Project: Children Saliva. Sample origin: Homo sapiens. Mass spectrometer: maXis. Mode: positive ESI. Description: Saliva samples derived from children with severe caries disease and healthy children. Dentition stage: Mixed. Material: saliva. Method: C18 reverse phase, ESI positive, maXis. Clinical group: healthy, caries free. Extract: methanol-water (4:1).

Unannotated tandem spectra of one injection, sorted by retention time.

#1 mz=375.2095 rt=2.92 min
163.0722: 6625
164.0736: 446
165.0887: 1960
177.0871: 1952
195.0983: 1839
206.0811: 404
207.0973: 2514
208.0938: 507
227.1284: 237
235.1069: 843
236.1230: 430
238.1126: 476
239.1260: 1959
253.1393: 215
255.1453: 217
267.1315: 9999
268.1355: 808
271.1523: 893
279.1298: 687
282.1313: 852
283.1498: 2292
284.1457: 483
285.1406: 2502
286.1469: 476
311.1590: 1943
312.1616: 641
313.1750: 325
314.1566: 2800
315.0627: 281
315.1646: 509
343.1814: 7426
344.1825: 1065
345.1829: 294
361.1933: 3300
362.1957: 608
362.2349: 215

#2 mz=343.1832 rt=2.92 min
163.0729: 9999
164.0315: 532
165.0640: 843
165.0896: 5800
177.0551: 887
177.0892: 7426
178.0445: 562
187.1497: 858
192.0994: 1376
195.1008: 917
205.1071: 710
207.0738: 1169
207.1005: 7987
212.0240: 814
220.0764: 1020
227.8605: 976
235.1059: 2307
237.1180: 2292
238.1160: 1701
239.0999: 1317
239.1257: 5087
253.1411: 1020
256.1258: 1095
267.1294: 7958
271.1382: 1006
271.1648: 858
279.0951: 1080
282.1257: 799
283.0099: 976
283.1505: 3640
284.1569: 1465
285.1502: 917
295.0565: 1065
303.9069: 680
330.8407: 666
343.1797: 1361

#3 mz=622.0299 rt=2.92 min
185.0330: 269
204.9959: 227
212.9117: 256
221.9346: 330
227.9240: 227
227.9609: 194
229.9172: 292
246.9245: 567
247.9297: 317
248.9084: 233
270.9415: 149
274.9353: 230
287.9486: 275
290.9276: 198
291.9579: 240
305.9613: 152
309.1922: 152
309.9465: 411
313.1706: 204
330.9560: 152
344.9181: 191
349.9658: 262
352.9642: 191
354.9433: 165
391.9898: 249
392.7673: 181
413.9723: 356
429.2849: 220
456.9853: 353
476.0577: 275
477.9847: 321
540.0140: 1351
558.0021: 279
561.9808: 175
610.9800: 233
622.0306: 9999

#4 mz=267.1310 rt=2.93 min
92.0470: 1655
97.0968: 1590
163.0741: 9999
165.0910: 2636
173.9796: 1416
177.0858: 3288
195.0927: 1067
207.0972: 1285
221.0642: 1460
243.0965: 893
247.0851: 479

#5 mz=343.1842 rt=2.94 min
152.1152: 610
163.0723: 9999
165.0869: 4675
166.0916: 1108
177.0874: 6064
178.0955: 638
184.0031: 798
192.0945: 629
195.0910: 2329
204.0987: 629
206.0793: 929
207.1000: 2798
209.1133: 1023
218.8275: 516
235.1042: 798
236.1225: 713
237.1174: 704
238.1220: 460
239.1228: 2347
267.1311: 8666
268.1267: 704
269.1555: 629
271.1318: 704
271.1562: 873
280.1039: 545
282.1246: 469
283.1530: 2093
285.1363: 1821
286.1417: 2065
296.1537: 629
311.1522: 835
313.1713: 1183
314.1559: 1324
315.1656: 573
325.8022: 770
341.2786: 845

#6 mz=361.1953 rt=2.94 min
163.0482: 1611
163.0750: 2981
195.1014: 4482
206.0820: 1810
223.0943: 1324
236.8833: 1412
267.1322: 9999
268.1381: 1611
285.1367: 2780
292.0229: 1744
297.1349: 861
299.1551: 4592
314.1562: 1434
319.2002: 243
329.1633: 1677
343.1919: 1898
347.2003: 2141
348.1796: 1744

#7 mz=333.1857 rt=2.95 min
163.0716: 7636
165.0900: 5766
166.0853: 1511
177.1055: 1255
178.1092: 1021
195.1014: 9999
196.1018: 2234
197.1142: 1553
213.1142: 1489
225.1129: 4445
227.2019: 2148
228.1197: 1553
234.0338: 1064
239.1255: 4021
241.1142: 1128
241.1376: 2829
243.1150: 1191
271.1488: 3361
272.1597: 1701
287.8745: 1638
294.0152: 468
301.1553: 4148
310.9089: 1362
315.1772: 617
317.3166: 1297
331.2148: 723

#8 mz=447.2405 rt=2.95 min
151.0957: 2181
163.0733: 9999
164.0785: 2383
164.1003: 2047
177.0838: 3925
185.0622: 1107
206.0772: 2483
207.0944: 3088
208.1064: 3154
214.0317: 1611
237.1210: 3020
239.1155: 2651
247.0807: 3020
263.0082: 1946
267.1256: 5873
283.1367: 1677
300.1730: 3791
311.1489: 1443
319.1255: 2954
339.1572: 2450
343.1841: 4799
344.8057: 806
346.8730: 2181
351.1748: 2851
355.1530: 2517
372.9074: 1778
383.1854: 403
386.1786: 3254
387.1882: 2986
396.0110: 1677
398.1748: 3354
398.8676: 2114
441.2054: 638

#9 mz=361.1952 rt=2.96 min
163.0684: 4460
165.0874: 2230
166.0767: 2534
177.0884: 4663
195.0963: 1081
207.1004: 2837
223.1078: 1520
235.0778: 2331
235.1066: 1892
238.0793: 1418
238.1085: 2602
256.8572: 2398
267.1267: 9999
271.1498: 3681
273.2215: 2939
282.1395: 2398
283.1459: 3310
285.1423: 1824
299.1471: 3210
301.1592: 1149
329.1747: 2602
339.0397: 1892
343.1861: 5000
344.2011: 2331
348.1829: 1791

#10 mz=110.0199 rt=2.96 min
89.5058: 1703
98.5118: 9999
100.0757: 294
110.0164: 1997

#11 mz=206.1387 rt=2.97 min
102.0568: 2184
158.1199: 2710
170.1125: 1842
186.9860: 1789
188.1168: 395
206.1418: 9999

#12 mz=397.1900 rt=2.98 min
77.1016: 947
203.9386: 1977
293.1301: 2534
297.0229: 2673
313.1967: 1782
337.1764: 1643
337.9292: 2033
397.1920: 9999

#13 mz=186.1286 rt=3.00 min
123.0535: 2557
127.0932: 3196
153.9547: 2694
163.0903: 2969
163.1191: 9999

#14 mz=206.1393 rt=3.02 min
163.0933: 1792
166.0989: 1291
175.0501: 1926
186.0807: 1483
188.1221: 1946
206.1425: 9999

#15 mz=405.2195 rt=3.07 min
163.0740: 4348
177.0868: 9999
192.1013: 1290
207.0987: 5683
209.1158: 844
209.1536: 1019
235.1038: 2070
239.1245: 5893
240.1312: 2038
241.1423: 764
247.1090: 923
267.1277: 2165
282.8610: 716
283.1566: 2086
298.1377: 780
298.1665: 1130
301.1496: 1163
310.9186: 1130
311.1573: 939
314.1566: 876
315.0628: 573
315.1765: 4379
316.1786: 2149
341.1697: 1369
343.1337: 701
343.1885: 1625
344.1841: 1019
360.0065: 1783
361.1863: 748
364.0235: 1194
373.1952: 716
373.2334: 1258
380.8901: 1242
386.9395: 1688
391.1964: 939
392.2106: 860

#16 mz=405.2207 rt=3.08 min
114.1414: 1193
163.0763: 3239
164.0724: 1372
165.0880: 3996
177.0931: 1193
195.1056: 1948
207.1011: 5683
229.1657: 1293
235.1067: 2186
238.1021: 1749
239.1231: 7675
267.1302: 8808
268.1348: 1411
279.1475: 1869
280.1443: 1610
282.1351: 2385
283.1476: 6323
285.1434: 2802
301.1693: 1332
311.1559: 1531
312.1508: 1730
313.1756: 2702
313.8392: 1511
314.1647: 1749
315.1709: 4016
342.1703: 3100
343.1813: 5029
343.2207: 1650
344.1753: 2683
361.1963: 9999
367.1986: 1629
369.1464: 1391
373.2038: 1908
375.2493: 1471
391.2032: 3259
403.2664: 1252

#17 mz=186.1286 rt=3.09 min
89.0413: 3361
93.0359: 1468
101.0419: 537
117.9787: 2401
119.0668: 1638
125.0933: 2287
127.0967: 4238
128.9534: 1977
140.0686: 3108
145.1035: 3022
163.0047: 1666
163.1135: 9999
164.0627: 3388
181.1281: 1214
181.9548: 2317

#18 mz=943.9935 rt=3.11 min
228.1208: 5678
293.1470: 1749
424.1439: 1980
445.8159: 1947
495.4768: 891
505.7584: 726
516.0765: 1485
556.7437: 1584
565.8782: 1286
588.8658: 2871
590.8166: 1286
623.8179: 3266
665.8257: 1452
720.2714: 1683
720.9281: 2507
812.1357: 1584
818.9039: 1352
872.9943: 1352
874.0102: 2442
901.9550: 2573
910.8153: 1319
943.9841: 9999

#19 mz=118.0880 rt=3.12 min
107.5149: 1586
118.0858: 9999

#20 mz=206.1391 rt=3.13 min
96.9630: 830
151.1502: 725
175.1185: 1288
188.1254: 1327
206.1365: 9999

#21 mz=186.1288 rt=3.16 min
99.0638: 2216
114.9575: 773
127.0942: 1013
140.0762: 1408
142.9869: 1116
145.1021: 1649
163.1144: 9999
164.1132: 2044
169.1152: 996
170.1187: 756

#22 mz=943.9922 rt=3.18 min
228.1223: 1590
393.9589: 1721
431.3333: 1285
437.8323: 937
442.9529: 588
514.9268: 436
682.9949: 370
698.1566: 741
706.4544: 1568
741.1226: 676
749.0157: 1089
757.9907: 1024
763.3143: 1089
864.0197: 610
917.9078: 1198
922.7459: 1612
941.7978: 1198
943.9965: 9999

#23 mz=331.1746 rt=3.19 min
149.0577: 824
163.0029: 1533
163.0702: 9999
177.0884: 1899
190.0529: 1716
195.0993: 1578
205.0808: 2151
223.0950: 2289
225.1116: 2998
244.0407: 320
245.0517: 1944
255.1235: 1396
257.2473: 1487
263.0289: 1693
271.1449: 1053
292.9089: 1922
299.1517: 1236
307.0945: 1739
307.2143: 1899

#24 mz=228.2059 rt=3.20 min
133.9642: 7199
156.1380: 9100
184.1474: 6700
186.9537: 7697
193.1171: 8000
199.9278: 9999
213.1452: 7599

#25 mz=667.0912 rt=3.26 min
210.9214: 1377
228.7934: 258
228.9095: 1634
251.9336: 1527
262.0493: 1612
292.9289: 1053
327.1485: 1355
331.9522: 1505
345.0254: 1139
347.0293: 1053
382.9721: 1677
395.8492: 1312
412.7864: 1312
415.9705: 1097
418.9291: 1333
456.9951: 1355
475.9926: 817
477.9797: 1677
478.9851: 903
539.9980: 1720
541.9607: 1118
620.8823: 1420
622.0278: 9999
622.1034: 1032
622.9231: 516
623.0374: 3332
633.0701: 1462

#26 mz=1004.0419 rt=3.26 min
223.0999: 2049
228.1134: 2573
530.6505: 2301
589.0923: 980
620.3237: 1116
699.0766: 1412
748.6539: 1252
763.0422: 1481
763.9467: 911
821.7299: 797
893.2254: 1504
902.8484: 911
907.5800: 911
918.8853: 843
933.6138: 1048
933.7728: 1161
943.9852: 9999
944.0438: 1981
944.4856: 1640
944.9904: 3554
996.5583: 729

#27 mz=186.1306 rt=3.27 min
75.0247: 2550
117.9794: 2398
128.0796: 581
128.9508: 4492
143.9974: 1010
144.0256: 2424
145.1037: 5579
145.9495: 555
146.1068: 3231
149.9188: 2903
158.1215: 1414
163.0927: 2146
163.1139: 9999
166.9986: 2474
168.0987: 3382
181.1333: 2877

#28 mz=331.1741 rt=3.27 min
103.0650: 2126
137.0069: 1075
163.0725: 9999
183.0642: 2313
207.0936: 2009
214.9807: 1472
241.1401: 864
250.8113: 2756
289.8591: 1753
294.8523: 1215
301.1718: 1285
329.0224: 1728
329.1331: 795

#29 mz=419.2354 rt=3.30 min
113.0592: 1648
149.0160: 1366
163.0702: 9999
164.0771: 1208
177.0861: 9403
178.0924: 1114
192.0955: 989
198.1226: 1350
207.0982: 5712
230.0480: 1052
235.1069: 864
239.1242: 7094
240.1371: 926
247.1010: 1099
250.1000: 1398
252.1215: 1146
280.1508: 1036
281.1628: 1664
283.1550: 2197
291.1339: 2151
294.0621: 942
294.1227: 958
295.1841: 1052
309.1537: 1208
311.1664: 1867
312.1672: 816
328.1795: 1005
329.1615: 1161
335.9855: 1428
355.1815: 7548
358.1417: 1334
358.1830: 3391
359.1791: 1695
387.2303: 958
402.0787: 1412
405.2217: 1507

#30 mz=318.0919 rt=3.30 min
125.0330: 1839
212.0210: 1650
216.0467: 7006
218.0570: 1344
226.0555: 3066
228.9989: 1839
230.9700: 1910
244.0624: 3183
246.0557: 9999
247.0592: 259
248.0563: 2146
258.0659: 1462
273.1501: 1958

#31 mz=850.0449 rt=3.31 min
228.9029: 1642
247.9354: 1522
267.9807: 1553
319.1318: 2986
328.9714: 2090
378.8482: 1164
489.9604: 1313
500.9989: 835
502.0565: 1402
512.6001: 358
529.9908: 1134
583.9922: 1075
594.8762: 2209
612.2410: 1582
635.9585: 1881
647.2903: 1731
654.6381: 1642
655.9511: 1373
666.8711: 1462
675.9731: 985
704.6520: 1582
716.6826: 2685
750.9674: 2746
755.8972: 1462
775.9952: 1582
797.8919: 1493
808.0013: 9999
808.7928: 358
808.8441: 1164
809.0066: 3493
846.1738: 1075
850.0501: 6655

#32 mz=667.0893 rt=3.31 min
199.0644: 1777
223.0605: 1706
225.9263: 1304
263.1324: 1351
295.1484: 1516
393.9639: 1138
399.3391: 1019
413.9763: 1256
415.1421: 592
416.9604: 1611
422.2672: 877
465.8134: 521
477.9788: 687
483.8470: 450
496.9168: 521
498.1195: 1185
514.9158: 711
539.9945: 1138
544.8529: 1374
565.9526: 1138
573.6269: 1682
619.5895: 498
622.0344: 9999
623.0347: 2939
624.6031: 1138
635.9655: 2109
646.2975: 1232
646.4968: 427

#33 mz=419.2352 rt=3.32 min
163.0724: 9999
164.0605: 612
172.9875: 658
177.0878: 4143
178.0898: 1288
203.0571: 586
207.0979: 5800
209.1078: 766
218.0780: 1504
239.1254: 7070
240.1279: 1225
250.0956: 1243
253.1396: 594
268.1382: 550
282.1288: 2054
283.1522: 955
284.1352: 568
294.1279: 1748
308.0235: 558
311.1033: 946
311.1509: 2198
312.1666: 640
315.1696: 1946
323.1568: 928
326.1474: 1748
327.1608: 594
329.1732: 2783
330.1693: 1343
343.2172: 586
355.1864: 5107
356.1853: 865
357.1858: 666
358.1802: 4450
359.1884: 1000
375.2087: 694
405.2166: 2153

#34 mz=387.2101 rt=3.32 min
163.0715: 9999
166.0283: 1681
174.9666: 4599
177.0843: 2231
187.0246: 1846
204.1667: 1047
206.9308: 2837
207.1056: 3139
208.0981: 2700
239.1206: 7714
240.1288: 2203
261.1146: 2286
282.1687: 468
291.1350: 1736
294.1231: 1433
298.1666: 1983
299.1525: 1377
308.1913: 1653
313.1584: 1570
315.1794: 1846
316.1854: 744
317.0782: 1074
323.1311: 1267
343.1812: 1157
358.1655: 1488
385.1409: 2010

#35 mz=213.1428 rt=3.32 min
111.0271: 1194
127.0311: 1047
131.9354: 1150
149.9305: 1387
172.9565: 1784
193.9688: 870
195.1274: 1828
213.1420: 9999

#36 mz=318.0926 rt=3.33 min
82.0282: 2210
162.0893: 1597
169.1997: 1474
187.0215: 2433
208.1742: 2014
216.0484: 9999
218.0503: 1621
226.0503: 4497
245.0670: 2383
246.0590: 1941
247.0632: 3881
247.1359: 2210
258.0496: 3266
259.0611: 1400
260.0536: 1499
264.0648: 1990
272.0954: 1769
274.1200: 1056
277.1289: 2014
282.1326: 1229
285.2477: 2629
318.0905: 4987

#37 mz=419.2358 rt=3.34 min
163.0739: 8573
164.0763: 1139
177.0864: 5634
178.0887: 1601
178.1120: 914
207.0984: 9218
208.0950: 937
209.1113: 2290
218.0753: 1091
235.0360: 866
235.1121: 937
239.1238: 8388
263.0900: 1008
271.1511: 1305
279.0267: 937
279.1339: 1127
280.1513: 1874
282.1306: 4697
283.1527: 3547
284.1556: 1542
291.1339: 1732
311.1541: 4746
312.1622: 1755
323.1561: 2029
326.1527: 1697
328.1621: 1056
329.1650: 4472
330.1685: 1838
341.1630: 1506
355.1865: 5561
356.1873: 1637
358.1815: 9999
358.2527: 878
359.1882: 2076
382.1198: 1056
405.2136: 1910

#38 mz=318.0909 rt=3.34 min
103.0510: 454
168.0160: 1201
185.0238: 1672
186.1894: 325
187.0211: 2337
196.8649: 1379
207.1743: 958
213.8658: 925
216.0494: 9999
217.0475: 925
226.0488: 2322
241.1267: 1023
244.0674: 1136
246.0592: 9301
247.0726: 795
257.9844: 1169
258.0569: 3830
258.9428: 1185
259.7469: 406
261.1196: 1250
265.1351: 1088
278.1456: 876
282.1978: 1185
285.1777: 1201
289.2155: 1396
301.0801: 1283
318.0893: 2029

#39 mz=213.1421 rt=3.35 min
98.0584: 995
109.0322: 1034
111.0408: 1247
115.0729: 1088
127.0370: 1074
129.1603: 199
131.9350: 703
145.0450: 2744
179.1047: 1260
196.1314: 478
197.1082: 1538
213.1409: 9999

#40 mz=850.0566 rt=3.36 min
236.9655: 2379
253.1475: 2490
283.0951: 1784
292.0265: 2788
292.1092: 2304
293.1722: 2304
333.0544: 2156
352.8852: 1710
379.9926: 2230
443.0099: 1896
452.9503: 1412
552.1880: 3755
604.9737: 1747
607.9792: 2044
655.9673: 1078
660.0022: 1821
675.0063: 1301
675.9894: 3569
676.9705: 2081
694.6127: 1412
701.1344: 743
757.9896: 1599
800.3149: 1859
808.0076: 9999
808.1523: 2081
808.2111: 1710
808.9967: 4013
809.0561: 781
809.8230: 483
810.0546: 2230
810.8032: 855
811.2475: 1561
811.6757: 1041
824.5367: 1933
825.2570: 2268
837.6292: 1301
